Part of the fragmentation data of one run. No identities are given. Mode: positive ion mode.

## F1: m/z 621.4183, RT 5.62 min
High at m/z 621.420.
Mid at m/z 183.146 / 248.071 / 365.021 / 387.260 / 399.117 / 407.300 / 527.011 / 528.107 / 591.508.

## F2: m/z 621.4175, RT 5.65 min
High at m/z 621.420.
Mid at m/z 115.039 / 137.013 / 161.018 / 265.151 / 416.024 / 418.062 / 456.544 / 483.215 / 559.859.

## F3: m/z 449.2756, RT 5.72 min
High at m/z 133.066 / 153.043.
Mid at m/z 135.003 / 135.120 / 136.013 / 153.140 / 154.024 / 156.079 / 181.139 / 245.137.

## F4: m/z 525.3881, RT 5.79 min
High at m/z 152.143 / 311.232.
Mid at m/z 88.936 / 114.050 / 155.167 / 168.179 / 265.223 / 273.088 / 313.245 / 333.978.

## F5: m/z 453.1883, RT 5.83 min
High at m/z 453.191.
Mid at m/z 91.054 / 96.959 / 101.063 / 119.087 / 183.122 / 184.988 / 188.214 / 221.156 / 245.150.

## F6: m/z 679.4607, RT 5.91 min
High at m/z 679.460.
Mid at m/z 149.014 / 169.023 / 177.143 / 292.033 / 453.185 / 465.989 / 467.277 / 576.273 / 659.387.

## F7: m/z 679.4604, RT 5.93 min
High at m/z 679.463.
Mid at m/z 99.116 / 175.136 / 176.142 / 194.834 / 365.960 / 466.976 / 543.051 / 545.193 / 607.034.

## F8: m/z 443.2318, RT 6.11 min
High at m/z 333.173 / 334.179 / 351.185.
Mid at m/z 81.036 / 107.092 / 191.119 / 276.922 / 277.214 / 352.185 / 369.196.

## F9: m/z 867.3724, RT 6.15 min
High at m/z 453.168.
Mid at m/z 454.172 / 455.167.
Low at m/z 437.195 / 453.254.

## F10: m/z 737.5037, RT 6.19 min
High at m/z 323.305 / 437.193 / 438.198 / 737.505.
Mid at m/z 145.998 / 217.160 / 221.745 / 332.160 / 437.236 / 562.224.

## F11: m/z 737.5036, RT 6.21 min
High at m/z 323.304 / 437.196 / 737.502.
Mid at m/z 86.102 / 129.105 / 176.036 / 206.959 / 409.072 / 438.191 / 468.433.

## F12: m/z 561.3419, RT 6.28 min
High at m/z 291.193 / 292.168 / 294.180.
Mid at m/z 152.909 / 189.058 / 273.203 / 292.039 / 293.169 / 295.184 / 314.204.

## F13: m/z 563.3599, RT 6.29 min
High at m/z 292.167 / 294.184.
Mid at m/z 256.091 / 291.194 / 294.234 / 295.189 / 331.030 / 398.010 / 419.685 / 435.179.

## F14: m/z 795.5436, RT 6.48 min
High at m/z 795.540.
Mid at m/z 176.134 / 339.218 / 442.320 / 479.098 / 612.884 / 620.402 / 625.060 / 626.945 / 665.335.

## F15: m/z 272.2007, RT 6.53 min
High at m/z 159.069 / 172.077 / 184.076 / 272.200.
Mid at m/z 76.883 / 130.064 / 149.013 / 160.073 / 173.082 / 200.110.

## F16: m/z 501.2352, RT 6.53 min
High at m/z 317.141 / 335.153 / 336.158 / 353.161 / 409.188.
Mid at m/z 70.043 / 215.067 / 337.156 / 354.160 / 410.193.

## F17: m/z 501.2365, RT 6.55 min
High at m/z 335.153 / 353.160 / 409.191.
Mid at m/z 317.142 / 318.145 / 336.163 / 354.167 / 354.213 / 361.327 / 410.193.

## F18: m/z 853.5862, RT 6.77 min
High at m/z 853.588.
Mid at m/z 131.002 / 141.115 / 162.054 / 176.160 / 291.208 / 298.276 / 399.102 / 438.154 / 639.186.

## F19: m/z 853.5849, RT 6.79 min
High at m/z 853.588.
Mid at m/z 233.188 / 265.054 / 514.933 / 522.095 / 558.276 / 679.859 / 766.818 / 849.040 / 851.069.

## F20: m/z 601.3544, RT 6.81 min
High at m/z 601.359.
Mid at m/z 211.130 / 211.176 / 305.175 / 341.019 / 357.188 / 359.158 / 394.007 / 528.185 / 557.313.

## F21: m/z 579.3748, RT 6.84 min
High at m/z 153.128 / 227.165.
Mid at m/z 87.049 / 129.057 / 135.119 / 153.155 / 171.133 / 208.153 / 245.178 / 577.390.

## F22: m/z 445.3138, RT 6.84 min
High at m/z 445.313.
Mid at m/z 118.086 / 121.102 / 176.065 / 179.146 / 184.948 / 235.086 / 283.016 / 298.726 / 373.144.

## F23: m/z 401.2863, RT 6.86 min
High at m/z 401.290.
Mid at m/z 92.121 / 97.104 / 132.109 / 149.011 / 162.104 / 263.951 / 329.200 / 345.838 / 356.216.

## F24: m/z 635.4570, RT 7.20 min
High at m/z 337.204 / 355.216.
Mid at m/z 95.087 / 212.104 / 221.109 / 319.195 / 337.278 / 338.211 / 356.227 / 599.441.

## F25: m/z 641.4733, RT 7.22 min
High at m/z 343.223 / 344.225.
Mid at m/z 300.054 / 321.381 / 339.212 / 345.232 / 357.232 / 361.260 / 399.201 / 600.054.

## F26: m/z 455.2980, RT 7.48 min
High at m/z 267.156 / 455.298.
Mid at m/z 135.079 / 177.130 / 182.088 / 211.127 / 239.078 / 268.164 / 269.163 / 341.198.

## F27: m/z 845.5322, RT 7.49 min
High at m/z 379.173 / 549.299.
Mid at m/z 140.066 / 211.927 / 231.156 / 439.503 / 548.050 / 549.396 / 550.301 / 807.996.

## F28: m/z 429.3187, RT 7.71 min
High at m/z 429.319.
Mid at m/z 132.101 / 208.862 / 222.109 / 224.134 / 226.961 / 318.936 / 324.317 / 348.311 / 385.127.

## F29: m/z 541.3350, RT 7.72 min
High at m/z 211.129 / 225.144 / 395.275 / 541.331.
Mid at m/z 150.137 / 276.935 / 341.202 / 371.203 / 396.283 / 397.272.

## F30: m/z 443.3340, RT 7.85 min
High at m/z 443.335.
Mid at m/z 102.095 / 131.000 / 173.105 / 208.133 / 209.121 / 235.968 / 257.088 / 340.335 / 354.232.

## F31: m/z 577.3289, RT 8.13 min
High at m/z 379.170 / 380.173 / 407.205.
Mid at m/z 86.100 / 95.096 / 233.112 / 408.208 / 482.028 / 575.415 / 577.330.

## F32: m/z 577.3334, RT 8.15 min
High at m/z 379.171 / 407.203.
Mid at m/z 175.133 / 233.110 / 261.141 / 380.173 / 381.184 / 408.200 / 413.749 / 577.333.

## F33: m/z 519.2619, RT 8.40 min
High at m/z 519.262.
Mid at m/z 149.026 / 176.998 / 177.087 / 231.108 / 251.051 / 260.165 / 354.271 / 363.175 / 419.261.

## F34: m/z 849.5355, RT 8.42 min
High at m/z 519.264.
Mid at m/z 210.057 / 303.029 / 396.723 / 520.270 / 522.268 / 549.494 / 550.490 / 599.898 / 808.004.

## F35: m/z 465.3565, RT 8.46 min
High at m/z 465.358.
Mid at m/z 123.116 / 184.953 / 185.013 / 187.098 / 244.099 / 277.144 / 349.121 / 353.236 / 354.228.

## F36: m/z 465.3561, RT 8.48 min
High at m/z 465.356.
Mid at m/z 353.224 / 354.236.
Low at m/z 99.945 / 198.962 / 347.344 / 356.241 / 368.352 / 390.299 / 411.952.

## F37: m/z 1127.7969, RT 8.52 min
High at m/z 465.356 / 466.363.
Mid at m/z 228.252 / 285.843 / 353.268 / 423.241 / 465.422 / 467.362 / 469.226 / 583.809.

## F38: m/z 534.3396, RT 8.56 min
High at m/z 422.216 / 534.339.
Mid at m/z 121.106 / 188.067 / 222.112 / 241.963 / 329.950 / 423.216 / 424.235 / 531.338.

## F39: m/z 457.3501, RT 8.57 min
High at m/z 457.350.
Mid at m/z 95.083 / 151.069 / 162.082 / 167.108 / 179.032 / 205.167 / 406.951 / 437.276 / 455.335.

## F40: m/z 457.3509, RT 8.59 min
High at m/z 457.349.
Mid at m/z 95.089 / 133.102 / 177.127 / 194.118 / 195.931 / 277.207 / 340.278 / 391.072 / 455.708.

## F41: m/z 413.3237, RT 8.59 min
High at m/z 413.322.
Mid at m/z 111.080 / 137.134 / 153.049 / 197.129 / 251.080 / 280.264 / 287.832 / 301.129 / 354.988.

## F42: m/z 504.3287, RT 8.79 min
High at m/z 236.131 / 504.329.
Mid at m/z 163.110 / 208.129 / 216.102 / 237.134 / 305.163 / 332.180 / 392.203 / 444.302.

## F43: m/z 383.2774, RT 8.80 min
High at m/z 89.045 / 145.017 / 159.072 / 172.076 / 173.108 / 186.089 / 383.278.
Mid at m/z 118.065 / 209.081 / 326.256.

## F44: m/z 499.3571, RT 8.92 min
High at m/z 335.218 / 499.354.
Mid at m/z 135.003 / 187.076 / 297.991 / 315.707 / 328.306 / 335.257 / 373.997 / 465.345.

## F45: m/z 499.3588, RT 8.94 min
High at m/z 335.223 / 499.359.
Mid at m/z 124.117 / 164.115 / 177.090 / 242.858 / 337.249 / 387.238 / 442.299 / 479.426.

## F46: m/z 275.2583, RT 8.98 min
High at m/z 146.061 / 147.067 / 175.063.
Mid at m/z 133.054 / 162.064 / 166.833 / 176.065 / 188.069 / 202.087 / 203.094.

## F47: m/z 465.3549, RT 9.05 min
High at m/z 465.356.
Mid at m/z 157.082 / 184.887 / 237.109 / 353.229 / 463.304.
Low at m/z 180.066 / 232.133 / 311.090 / 354.252.

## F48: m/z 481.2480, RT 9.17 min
High at m/z 481.248.
Mid at m/z 156.094 / 171.131 / 186.894 / 258.192 / 275.069 / 284.288 / 339.241 / 342.422 / 425.188.

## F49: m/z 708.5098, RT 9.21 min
High at m/z 184.072 / 551.324 / 607.386 / 608.390 / 663.456.
Mid at m/z 495.269 / 552.342 / 564.506 / 566.549 / 664.448.

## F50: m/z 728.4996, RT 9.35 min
High at m/z 685.437 / 686.440.
Mid at m/z 175.136 / 184.072 / 194.997 / 589.521 / 590.528 / 687.434 / 688.438 / 726.505.

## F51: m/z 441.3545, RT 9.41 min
High at m/z 441.355.
Mid at m/z 133.106 / 139.118 / 161.051 / 162.054 / 186.107 / 315.177 / 328.287 / 347.166 / 423.036.

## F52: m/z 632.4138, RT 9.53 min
High at m/z 632.411.
Mid at m/z 291.140 / 305.175 / 344.180 / 357.075 / 371.108 / 452.378 / 573.388 / 629.424 / 630.389.

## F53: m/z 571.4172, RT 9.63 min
High at m/z 571.418.
Mid at m/z 99.919 / 181.048 / 225.112 / 238.144 / 271.176 / 283.278 / 289.135 / 311.286 / 392.749.

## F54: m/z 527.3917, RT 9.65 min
High at m/z 527.393.
Mid at m/z 162.051 / 179.106 / 184.892 / 217.101 / 311.297 / 484.339 / 524.314 / 525.279 / 525.457.

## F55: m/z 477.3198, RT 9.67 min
High at m/z 311.294 / 365.197 / 477.319.
Mid at m/z 149.048 / 152.028 / 153.056 / 157.104 / 272.207 / 305.180 / 366.196.

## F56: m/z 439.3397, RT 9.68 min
High at m/z 439.337.
Mid at m/z 87.044 / 111.047 / 139.045 / 161.846 / 188.076 / 240.886 / 284.818 / 366.124 / 382.328.

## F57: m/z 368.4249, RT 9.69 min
High at m/z 81.070 / 93.078 / 107.088 / 110.093 / 184.176 / 184.878 / 253.104 / 324.327 / 325.333 / 336.143.

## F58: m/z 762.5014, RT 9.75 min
High at m/z 184.073 / 760.500 / 762.496.
Mid at m/z 86.098 / 101.067 / 167.980 / 173.092 / 185.075 / 759.534 / 759.583.

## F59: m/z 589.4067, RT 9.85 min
High at m/z 199.131.
Mid at m/z 197.116 / 199.175 / 200.132 / 246.137 / 301.139 / 355.344 / 413.260 / 459.314 / 587.547.

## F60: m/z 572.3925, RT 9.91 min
High at m/z 147.115 / 174.132 / 177.091 / 203.131 / 248.090 / 249.140 / 266.136 / 377.249 / 461.294 / 572.394.

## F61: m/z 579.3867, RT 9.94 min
High at m/z 579.388.
Mid at m/z 87.045 / 125.134 / 191.105 / 412.214 / 465.250 / 467.254 / 521.314 / 577.373 / 577.416.

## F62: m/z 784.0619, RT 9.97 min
High at m/z 73.932 / 175.134 / 186.126 / 215.143 / 233.175 / 244.170 / 269.183 / 273.185 / 645.008 / 661.432.

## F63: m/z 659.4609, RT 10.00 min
High at m/z 659.461.
Mid at m/z 223.146 / 334.123 / 335.197 / 353.203 / 417.272 / 465.333 / 466.334 / 599.443 / 600.456.

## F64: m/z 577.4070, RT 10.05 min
High at m/z 407.277 / 577.407.
Mid at m/z 237.144 / 363.253 / 364.253 / 389.267 / 390.267 / 408.280 / 465.244 / 528.356.

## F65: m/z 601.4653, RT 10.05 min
High at m/z 601.461.
Mid at m/z 124.077 / 164.123 / 185.097 / 259.133 / 421.255 / 429.253 / 467.199 / 489.427 / 543.449.

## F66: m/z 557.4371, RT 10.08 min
High at m/z 557.438.
Mid at m/z 99.905 / 121.110 / 154.138 / 185.891 / 233.110 / 284.818 / 555.222.
Low at m/z 90.972 / 401.225.

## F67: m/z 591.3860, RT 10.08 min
High at m/z 591.385.
Mid at m/z 121.071 / 211.059 / 229.072 / 237.093 / 285.155 / 335.698 / 479.257 / 570.398 / 589.423.

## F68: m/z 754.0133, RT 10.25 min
High at m/z 87.047 / 200.121 / 203.129 / 229.139 / 258.167 / 261.171 / 319.215 / 751.519.
Mid at m/z 233.173 / 316.202.

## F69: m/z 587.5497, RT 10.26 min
High at m/z 587.548.
Mid at m/z 154.079 / 177.088 / 193.050 / 211.061 / 211.082 / 335.222 / 419.244 / 421.300 / 531.364.

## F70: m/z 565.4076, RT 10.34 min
High at m/z 282.277 / 310.311 / 378.267 / 381.261 / 565.408.
Mid at m/z 299.316 / 309.327 / 311.317 / 327.335 / 377.266.

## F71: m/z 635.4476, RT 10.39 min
High at m/z 521.307 / 633.437 / 635.448.
Mid at m/z 205.122 / 289.027 / 353.232 / 363.173 / 375.756 / 419.236 / 523.321.

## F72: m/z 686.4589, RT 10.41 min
High at m/z 549.488 / 683.500 / 684.501 / 686.462.
Mid at m/z 139.036 / 164.012 / 308.153 / 519.376 / 521.381 / 625.476.

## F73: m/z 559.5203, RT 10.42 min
High at m/z 559.520.
Mid at m/z 177.070 / 178.897 / 185.016 / 307.110 / 310.306 / 363.174 / 419.488 / 450.277 / 515.327.

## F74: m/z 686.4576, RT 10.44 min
High at m/z 549.489 / 683.498 / 686.459.
Mid at m/z 229.145 / 253.094 / 519.358 / 550.487 / 645.375 / 646.371 / 684.503.

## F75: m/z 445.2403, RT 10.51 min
High at m/z 399.231 / 445.239.
Mid at m/z 135.857 / 137.057 / 219.024 / 331.211 / 341.194 / 405.323 / 429.883 / 443.326.

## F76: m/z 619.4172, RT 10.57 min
High at m/z 507.291 / 617.436 / 619.420.
Mid at m/z 162.056 / 336.993 / 403.295 / 447.309 / 503.308 / 616.578 / 617.880.

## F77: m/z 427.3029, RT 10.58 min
High at m/z 427.306.
Mid at m/z 90.977 / 162.046 / 199.130 / 202.103 / 238.946 / 252.876 / 262.993 / 268.173 / 425.290.

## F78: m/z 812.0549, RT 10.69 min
High at m/z 87.047 / 200.123 / 203.128 / 229.140 / 258.158 / 258.202 / 261.163 / 316.209 / 573.362 / 812.064.

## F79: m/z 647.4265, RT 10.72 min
High at m/z 647.431.
Mid at m/z 54.051 / 216.924 / 242.282 / 259.167 / 347.021 / 373.163 / 535.293 / 591.352 / 591.385.

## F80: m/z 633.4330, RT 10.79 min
High at m/z 521.307 / 633.435.
Mid at m/z 176.066 / 226.950 / 319.203 / 327.334 / 342.048 / 409.182 / 517.820 / 631.398.

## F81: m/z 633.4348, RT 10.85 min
High at m/z 521.307 / 633.432.
Mid at m/z 158.964 / 226.955 / 409.177 / 490.418 / 522.320 / 577.361 / 585.140 / 631.433.

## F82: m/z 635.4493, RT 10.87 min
High at m/z 633.434 / 635.448.
Mid at m/z 177.051 / 521.306 / 521.404 / 522.313 / 523.319 / 633.516.
Low at m/z 162.049 / 411.254.

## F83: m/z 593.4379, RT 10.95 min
High at m/z 591.420 / 593.437.
Mid at m/z 122.942 / 184.886 / 211.128 / 377.263 / 381.257 / 405.296 / 409.288 / 591.468.

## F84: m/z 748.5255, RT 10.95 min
High at m/z 688.510 / 748.532.
Mid at m/z 99.084 / 190.907 / 217.122 / 228.104 / 340.215 / 636.397 / 666.533 / 689.503.

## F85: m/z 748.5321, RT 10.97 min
High at m/z 748.532.
Mid at m/z 149.130 / 228.086 / 551.515 / 578.399 / 637.399 / 688.513 / 689.523 / 744.517 / 746.065.

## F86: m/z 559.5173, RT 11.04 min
High at m/z 559.517.
Mid at m/z 137.141 / 139.150 / 158.968 / 187.149 / 190.153 / 218.924 / 342.768 / 357.126 / 515.323.

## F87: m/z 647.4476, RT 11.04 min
High at m/z 211.061 / 647.445.
Mid at m/z 176.063 / 193.049 / 229.070 / 286.147 / 304.156 / 406.227 / 434.292 / 535.320.

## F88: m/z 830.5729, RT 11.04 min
High at m/z 762.496 / 830.574.
Mid at m/z 87.045 / 189.074 / 206.139 / 226.956 / 354.082 / 497.184 / 763.507 / 828.555.

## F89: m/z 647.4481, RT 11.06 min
High at m/z 647.446.
Mid at m/z 149.059 / 183.068 / 193.047 / 211.062 / 229.072 / 475.305 / 476.305 / 535.327 / 587.420.

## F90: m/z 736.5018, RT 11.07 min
High at m/z 164.009 / 239.093 / 697.485 / 733.486 / 734.477 / 736.499.
Mid at m/z 221.094 / 226.954 / 599.493 / 733.537.

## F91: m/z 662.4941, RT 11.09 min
High at m/z 662.496.
Mid at m/z 125.136 / 160.030 / 379.963 / 421.318 / 510.563 / 524.482 / 550.370 / 551.369 / 659.485.

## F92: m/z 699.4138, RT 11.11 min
High at m/z 699.417.
Mid at m/z 87.043 / 117.099 / 216.920 / 226.949 / 233.179 / 287.191 / 299.300 / 433.229 / 695.503.

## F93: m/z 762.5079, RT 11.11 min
High at m/z 762.497.
Mid at m/z 159.192 / 176.062 / 177.119 / 270.977 / 649.373 / 678.424 / 742.771 / 759.577 / 760.496.

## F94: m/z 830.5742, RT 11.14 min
High at m/z 830.575.
Mid at m/z 355.076 / 415.038 / 714.414 / 760.483 / 762.499 / 763.502 / 770.554 / 771.561 / 828.562.

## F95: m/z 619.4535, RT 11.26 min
High at m/z 405.306 / 619.449.
Mid at m/z 158.966 / 162.067 / 176.070 / 283.110 / 407.293 / 616.580 / 617.463 / 617.635.

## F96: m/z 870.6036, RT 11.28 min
High at m/z 100.084 / 145.085 / 163.095 / 186.123 / 200.120 / 203.125 / 229.139 / 287.178 / 377.257 / 868.333.

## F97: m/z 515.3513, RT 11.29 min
High at m/z 515.355.
Mid at m/z 128.956 / 134.019 / 175.034 / 176.064 / 243.844 / 260.167 / 311.181 / 469.251 / 471.307.

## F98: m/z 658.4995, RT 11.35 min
High at m/z 544.345 / 546.373 / 656.487 / 658.502.
Mid at m/z 216.946 / 408.347 / 432.228 / 433.244 / 446.704 / 605.264.

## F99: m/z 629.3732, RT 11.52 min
High at m/z 629.370.
Mid at m/z 133.987 / 218.075 / 226.950 / 340.884 / 357.176 / 476.354 / 609.392 / 610.511 / 627.441.

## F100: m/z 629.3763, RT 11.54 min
High at m/z 629.375.
Mid at m/z 99.095 / 109.014 / 158.963 / 161.026 / 200.950 / 226.953 / 422.871 / 450.535 / 586.456.

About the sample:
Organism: Pseudomonas aeruginosa
Acquired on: maXis
Preparation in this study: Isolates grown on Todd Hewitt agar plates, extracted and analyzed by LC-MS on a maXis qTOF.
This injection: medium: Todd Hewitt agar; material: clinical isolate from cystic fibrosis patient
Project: CF Strains Todd Hewitt Agar
Keywords: Cystic fibrosis, bacterial isolates
MassIVE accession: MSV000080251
